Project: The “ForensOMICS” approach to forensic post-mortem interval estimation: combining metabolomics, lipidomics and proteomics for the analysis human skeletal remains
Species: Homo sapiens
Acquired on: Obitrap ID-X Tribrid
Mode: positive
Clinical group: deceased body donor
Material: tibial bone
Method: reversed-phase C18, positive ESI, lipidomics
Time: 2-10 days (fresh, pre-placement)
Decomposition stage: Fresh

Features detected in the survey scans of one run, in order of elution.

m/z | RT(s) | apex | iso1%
753.4722 | 170 | 7.5e5 | -
887.6107 | 170 | 7.0e5 | 50
728.5890 | 170 | 6.3e5 | 43
805.5762 | 170 | 6.1e5 | 50
731.9607 | 170 | 6.0e5 | -
430.3899 | 172 | 8.2e5 | -
469.3617 | 173 | 1.7e6 | 73
519.0432 | 173 | 2.3e6 | 70
877.6648 | 173 | 1.6e6 | 27
482.3250 | 173 | 1.1e6 | 23
686.5555 | 173 | 6.6e5 | -
369.3850 | 173 | 6.1e5 | -
528.4269 | 173 | 5.8e5 | 34
844.5870 | 173 | 5.5e5 | -
749.5407 | 175 | 5.7e5 | -
749.0387 | 176 | 1.7e6 | -
705.0126 | 178 | 2.1e6 | -
684.5409 | 178 | 1.1e6 | -
717.5240 | 178 | 8.2e5 | 43
385.3801 | 178 | 7.8e5 | -
578.4135 | 178 | 9.1e5 | -
504.3682 | 178 | 7.2e5 | -
483.3772 | 179 | 8.5e5 | 28
666.4671 | 179 | 5.6e5 | -
628.1950 | 180 | 2.1e6 | 65
656.2265 | 180 | 1.4e6 | 51
371.1023 | 180 | 1.1e6 | -
670.4892 | 180 | 7.6e5 | -
788.6095 | 181 | 2.3e6 | 49
466.4106 | 183 | 8.9e5 | 22
696.5060 | 183 | 7.9e5 | -
872.6442 | 183 | 6.9e5 | 53
538.0117 | 183 | 5.4e5 | -
674.5025 | 183 | 5.4e5 | -
744.5842 | 185 | 2.4e6 | 43
710.5568 | 185 | 1.1e6 | 49
610.4682 | 185 | 9.0e5 | 54
432.3885 | 185 | 7.4e5 | -
651.4844 | 186 | 8.4e5 | 61
700.5576 | 187 | 1.3e6 | 46
495.3669 | 187 | 6.4e5 | -
740.5317 | 187 | 5.9e5 | -
518.4054 | 190 | 1.6e6 | 27
546.4362 | 190 | 1.3e6 | 36
523.3610 | 190 | 8.0e5 | -
483.3699 | 190 | 6.6e5 | -
518.4419 | 190 | 6.0e5 | 42
521.3822 | 191 | 8.2e5 | 33
544.4575 | 192 | 1.6e6 | 28
568.7349 | 192 | 1.1e6 | -
675.5175 | 192 | 7.5e5 | 36
826.6022 | 192 | 6.9e5 | -
572.4531 | 193 | 2.1e6 | 48
631.4937 | 193 | 5.4e5 | -
656.5312 | 193 | 2.6e6 | 23
902.1263 | 193 | 2.4e6 | -
821.5703 | 193 | 1.8e6 | 134
858.6019 | 193 | 1.7e6 | -
924.1393 | 193 | 1.7e6 | -
946.1529 | 193 | 1.3e6 | -
902.6292 | 193 | 1.3e6 | -
865.5955 | 193 | 1.2e6 | 72
549.3764 | 193 | 1.1e6 | 53
687.4326 | 193 | 1.1e6 | -
967.6628 | 193 | 1.1e6 | 65
671.4880 | 193 | 1.1e6 | -
509.3841 | 193 | 1.0e6 | -
452.5197 | 193 | 1.0e6 | -
597.7512 | 193 | 8.6e5 | -
666.1315 | 193 | 7.7e5 | -
612.7617 | 193 | 7.1e5 | -
692.5462 | 193 | 7.0e5 | 47
1011.7522 | 193 | 6.6e5 | -
747.5662 | 193 | 6.5e5 | -
824.6238 | 193 | 6.4e5 | 56
1021.7733 | 193 | 6.3e5 | -
984.7278 | 193 | 6.2e5 | -
599.3806 | 193 | 6.1e5 | -
990.1797 | 193 | 6.1e5 | -
842.0248 | 193 | 6.0e5 | -
614.4477 | 193 | 5.6e5 | -
729.5336 | 193 | 5.5e5 | -
607.4581 | 193 | 5.4e5 | -
552.3525 | 193 | 5.4e5 | -
1020.7685 | 195 | 9.8e5 | -
1129.7793 | 195 | 8.8e5 | 66
524.7092 | 195 | 8.7e5 | -
880.6515 | 195 | 7.7e5 | 63
668.9831 | 195 | 7.4e5 | -
617.5143 | 195 | 6.8e5 | -
886.6597 | 195 | 6.7e5 | -
968.7381 | 195 | 6.5e5 | -
700.4990 | 195 | 6.5e5 | -
1173.8040 | 195 | 6.1e5 | -
731.9610 | 195 | 5.8e5 | -
857.5992 | 196 | 2.7e6 | 77
948.7180 | 196 | 2.7e6 | 49
799.5578 | 196 | 2.7e6 | 82
702.5384 | 196 | 2.4e6 | 35
843.5865 | 196 | 2.3e6 | 70
612.5051 | 196 | 2.3e6 | -
646.4698 | 196 | 2.3e6 | -
904.6922 | 196 | 2.2e6 | 44
600.4686 | 196 | 2.1e6 | 29
734.5215 | 196 | 2.1e6 | 48
1008.7372 | 196 | 1.9e6 | 60
854.6341 | 196 | 1.8e6 | 52
746.5629 | 196 | 1.8e6 | -
860.6661 | 196 | 1.8e6 | 46
749.0386 | 196 | 1.7e6 | -
712.5723 | 196 | 1.7e6 | -
1052.7647 | 196 | 1.7e6 | 58
994.7532 | 196 | 1.6e6 | -
668.5464 | 196 | 1.6e6 | 44
901.6253 | 196 | 1.6e6 | 114
920.6869 | 196 | 1.6e6 | 49
876.6611 | 196 | 1.5e6 | 41
816.6407 | 196 | 1.5e6 | 58
790.5881 | 196 | 1.5e6 | -
838.6393 | 196 | 1.5e6 | 54
964.7129 | 196 | 1.5e6 | 60
673.5016 | 196 | 1.4e6 | -
834.6125 | 196 | 1.4e6 | -
832.6354 | 196 | 1.4e6 | 40
644.4953 | 196 | 1.3e6 | 50
772.6143 | 196 | 1.3e6 | 53
1096.7918 | 196 | 1.3e6 | 81
788.6095 | 196 | 1.2e6 | 36
996.7686 | 196 | 1.2e6 | 57
1184.8450 | 196 | 1.2e6 | 79
878.6379 | 196 | 1.2e6 | -
516.4265 | 196 | 1.1e6 | 39
732.5461 | 196 | 1.1e6 | -
793.0642 | 196 | 1.1e6 | -
1140.8176 | 196 | 1.1e6 | -
527.4353 | 196 | 1.1e6 | -
882.6656 | 196 | 1.1e6 | 73
728.5884 | 196 | 1.1e6 | 46
568.4006 | 196 | 1.0e6 | -
923.6373 | 196 | 1.0e6 | 177
753.4719 | 196 | 1.0e6 | -
575.4135 | 196 | 9.8e5 | -
682.5264 | 196 | 9.8e5 | 37
1085.7530 | 196 | 9.7e5 | -
709.4460 | 196 | 9.7e5 | 108
887.6113 | 196 | 9.6e5 | 116
865.5966 | 196 | 9.6e5 | 142
797.4980 | 196 | 9.0e5 | 111
997.6950 | 196 | 8.9e5 | -
945.6528 | 196 | 8.9e5 | 61
487.3615 | 196 | 8.8e5 | -
776.5727 | 196 | 8.8e5 | -
999.7093 | 196 | 8.7e5 | 65
531.3870 | 196 | 8.7e5 | -
989.6819 | 196 | 8.6e5 | -
1018.7533 | 196 | 8.4e5 | -
1001.7260 | 196 | 8.2e5 | -
1012.7626 | 196 | 8.1e5 | -
840.6538 | 196 | 8.1e5 | -
621.3944 | 196 | 8.0e5 | -
812.6240 | 196 | 7.7e5 | -
654.4942 | 196 | 7.7e5 | -
820.5976 | 196 | 7.6e5 | -
866.6711 | 196 | 7.5e5 | 65
912.6753 | 196 | 7.2e5 | -
584.4739 | 196 | 7.2e5 | -
859.5932 | 196 | 7.2e5 | -
836.6247 | 196 | 7.1e5 | 67
1017.7240 | 196 | 6.9e5 | -
488.3942 | 196 | 6.9e5 | -
1013.6891 | 196 | 6.9e5 | -
780.5624 | 196 | 6.8e5 | -
687.4810 | 196 | 6.7e5 | -
713.0096 | 196 | 6.7e5 | -
850.6054 | 196 | 6.6e5 | -
585.4437 | 196 | 6.6e5 | -
640.5372 | 196 | 6.4e5 | -
976.7435 | 196 | 6.4e5 | 73
1026.7426 | 196 | 6.2e5 | -
757.0376 | 196 | 6.1e5 | -
677.4600 | 196 | 6.1e5 | -
760.5419 | 196 | 6.0e5 | -
957.7003 | 196 | 5.8e5 | -
853.6216 | 196 | 5.8e5 | -
985.7322 | 196 | 5.7e5 | 73
510.4372 | 196 | 5.5e5 | -
978.7589 | 196 | 5.5e5 | -
724.5365 | 196 | 5.5e5 | -
841.5794 | 196 | 5.5e5 | -
452.3591 | 196 | 5.5e5 | -
680.4748 | 196 | 5.4e5 | 103
665.4969 | 196 | 2.3e6 | 48
696.5774 | 196 | 1.8e6 | 33
810.6086 | 196 | 1.3e6 | -
728.5306 | 196 | 1.2e6 | -
524.4314 | 196 | 1.2e6 | -
422.3850 | 196 | 1.1e6 | -
496.4217 | 196 | 1.1e6 | -
687.4329 | 196 | 1.1e6 | 72
663.4800 | 196 | 1.1e6 | -
